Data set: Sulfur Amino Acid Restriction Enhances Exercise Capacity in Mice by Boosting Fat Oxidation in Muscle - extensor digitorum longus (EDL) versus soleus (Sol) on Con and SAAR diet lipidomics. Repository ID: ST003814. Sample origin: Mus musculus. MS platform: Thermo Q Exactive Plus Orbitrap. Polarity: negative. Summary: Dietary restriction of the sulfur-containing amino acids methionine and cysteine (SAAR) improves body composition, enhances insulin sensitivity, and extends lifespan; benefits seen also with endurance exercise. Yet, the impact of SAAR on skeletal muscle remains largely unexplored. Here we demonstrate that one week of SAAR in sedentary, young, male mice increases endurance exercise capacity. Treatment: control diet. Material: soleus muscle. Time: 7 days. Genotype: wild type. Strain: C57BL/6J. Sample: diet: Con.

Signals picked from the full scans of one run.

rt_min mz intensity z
10.00 471.348 1.1e5 -
10.00 991.810 1.1e5 -
10.00 739.009 9.6e4 -
10.02 683.595 4.8e5 1
10.02 302.392 1.6e5 -
10.05 393.337 3.6e5 1
10.05 659.550 3.1e5 1
10.05 933.859 1.6e5 1
10.05 424.124 1.3e5 -
10.05 480.414 1.2e5 -
10.05 687.411 1.1e5 -
10.05 405.264 1.1e5 -
10.05 427.166 1.0e5 -
10.05 381.262 9.6e4 -
10.07 841.626 9.8e5 1
10.07 857.594 4.3e5 1
10.07 686.569 3.5e5 1
10.07 965.759 3.5e5 1
10.07 481.298 1.8e5 1
10.07 778.592 1.8e5 -
10.07 999.868 1.6e5 -
10.07 385.169 1.5e5 -
10.07 375.290 1.4e5 -
10.07 993.789 1.4e5 -
10.07 834.603 1.4e5 -
10.07 507.311 1.2e5 -
10.07 707.427 1.2e5 1
10.07 817.583 1.2e5 -
10.07 912.560 1.1e5 -
10.07 553.875 1.1e5 -
10.09 813.597 1.0e6 1
10.09 699.601 7.2e5 1
10.09 831.555 5.8e5 1
10.09 335.220 5.7e5 1
10.09 555.442 4.5e5 1
10.09 779.588 4.4e5 1
10.09 465.223 3.8e5 1
10.09 758.956 3.2e5 1
10.09 761.926 2.7e5 1
10.09 760.280 2.3e5 1
10.09 511.437 2.2e5 1
10.09 481.426 2.1e5 -
10.09 577.424 2.1e5 1
10.09 367.321 2.1e5 -
10.09 763.259 2.0e5 1
10.09 791.613 1.9e5 -
10.09 404.295 1.9e5 -
10.09 997.763 1.7e5 1
10.09 507.441 1.7e5 -
10.09 736.205 1.7e5 -
10.09 547.226 1.5e5 -
10.09 805.611 1.3e5 -
10.09 831.643 1.2e5 -
10.09 817.629 1.2e5 -
10.09 239.121 1.2e5 -
10.09 595.494 1.2e5 -
10.09 793.586 1.1e5 -
10.09 735.942 9.9e4 1
10.12 397.205 4.5e5 1
10.12 860.447 4.1e5 1
10.12 806.607 3.6e5 1
10.12 425.400 3.0e5 1
10.12 439.252 2.9e5 1
10.12 479.410 2.6e5 -
10.12 537.452 2.0e5 -
10.12 497.421 1.9e5 -
10.12 495.442 1.7e5 -
10.12 405.300 1.1e5 -
10.12 829.630 1.1e5 1
10.12 795.588 1.0e5 -
10.12 923.631 9.6e4 -
10.14 941.828 3.0e5 1
10.14 789.636 2.3e5 1
10.14 817.541 1.5e5 1
10.14 843.635 1.2e5 -
10.14 379.229 1.2e5 -
10.14 787.619 1.1e5 1
10.16 610.409 7.2e5 1
10.16 291.233 2.2e5 -
10.16 781.585 1.7e5 1
10.16 831.491 1.5e5 1
10.16 525.452 1.4e5 1
10.16 567.463 1.3e5 -
10.16 521.457 1.2e5 -
10.16 282.244 1.1e5 -
10.16 389.306 9.8e4 -
10.18 319.228 1.2e5 -
10.18 425.218 1.2e5 -
10.21 372.291 7.6e5 1
10.21 242.176 3.5e5 -
10.21 421.369 3.3e5 -
10.21 499.364 2.8e5 1
10.21 441.395 9.5e4 -
10.23 269.249 7.7e5 1
10.23 282.252 1.6e5 -
10.23 896.566 1.3e5 1
10.23 641.427 9.9e4 -
10.28 311.259 1.2e5 -
10.28 422.372 1.1e5 -
10.28 846.550 1.0e5 1
10.33 453.395 9.6e5 1
10.33 323.221 4.5e5 1
10.33 459.361 2.6e5 1
10.33 505.388 1.6e5 1
10.33 584.226 1.1e5 -
10.33 486.380 1.0e5 -
10.33 586.223 9.6e4 -
10.35 386.328 4.7e5 1
10.35 956.587 2.4e5 1
10.35 713.583 1.5e5 1
10.37 757.611 3.7e5 1
10.37 733.566 2.1e5 1
10.37 761.590 1.7e5 -
10.37 856.532 1.1e5 -
10.40 836.509 1.5e5 1
10.40 556.422 1.2e5 -
10.40 467.374 1.0e5 -
10.42 493.426 5.3e5 1
10.42 497.291 2.8e5 1
10.42 655.443 1.8e5 1
10.44 492.068 1.9e5 1
10.44 655.473 1.9e5 1
10.44 363.210 1.7e5 -
10.44 385.192 1.6e5 -
10.44 963.583 1.4e5 1
10.44 491.239 1.3e5 -
10.44 397.332 1.1e5 -
10.47 283.243 7.6e5 1
10.47 488.075 7.3e5 1
10.47 349.157 6.3e5 1
10.47 461.348 2.6e5 1
10.47 629.456 2.0e5 -
10.47 975.547 1.9e5 1
10.47 337.193 1.6e5 -
10.47 439.416 1.5e5 1
10.47 653.456 1.2e5 -
10.47 749.596 9.9e4 -
10.47 961.568 9.6e4 -
10.49 979.844 5.5e5 1
10.49 440.074 4.0e5 1
10.49 559.473 3.2e5 1
10.49 583.474 2.7e5 1
10.49 443.240 2.6e5 -
10.49 581.456 2.0e5 1
10.49 555.325 1.8e5 1
10.49 631.474 1.7e5 1
10.49 605.456 1.7e5 1
10.49 205.160 1.5e5 -
10.49 433.332 1.5e5 -
10.49 776.619 1.2e5 1
10.49 341.306 1.2e5 -
10.49 773.641 1.1e5 1
10.49 444.068 1.0e5 -
10.51 854.519 3.2e5 1
10.51 732.294 3.1e5 1
10.51 303.064 2.6e5 3
10.51 581.479 2.5e5 -
10.51 482.068 2.0e5 -
10.51 355.322 1.2e5 -
10.51 339.233 1.1e5 -
10.54 295.264 3.2e5 1
10.54 746.168 3.2e5 1
10.54 279.089 2.6e5 -
10.54 719.149 2.5e5 1
10.54 313.078 2.1e5 -
10.54 239.060 1.5e5 -
10.54 425.364 9.8e4 -
10.56 315.233 6.5e5 1
10.56 242.176 5.4e5 1
10.56 223.028 3.4e5 -
10.56 709.469 3.0e5 1
10.56 551.468 2.0e5 -
10.56 484.065 1.3e5 -
10.58 437.400 9.4e5 1
10.58 427.234 5.7e5 1
10.58 467.410 2.6e5 1
10.58 506.093 1.9e5 -
10.58 767.688 1.8e5 1
10.58 508.090 1.6e5 -
10.58 770.663 1.6e5 1
10.58 582.482 1.1e5 -
10.61 763.466 5.3e5 1
10.61 669.458 4.0e5 1
10.61 861.501 3.9e5 1
10.61 637.470 1.1e5 -
10.61 670.409 9.6e4 -
10.61 444.224 9.4e4 -
10.63 395.244 9.9e5 1
10.63 449.254 8.5e5 1
10.63 341.270 5.7e5 1
10.63 755.475 4.9e5 1
10.63 791.451 4.7e5 1
10.63 220.147 3.7e5 1
10.63 818.468 2.9e5 1
10.63 415.322 1.3e5 -
10.63 303.070 1.2e5 -
10.63 920.566 1.0e5 1
10.65 766.614 1.5e5 -
10.68 790.632 1.0e6 1
10.68 750.305 5.3e5 1
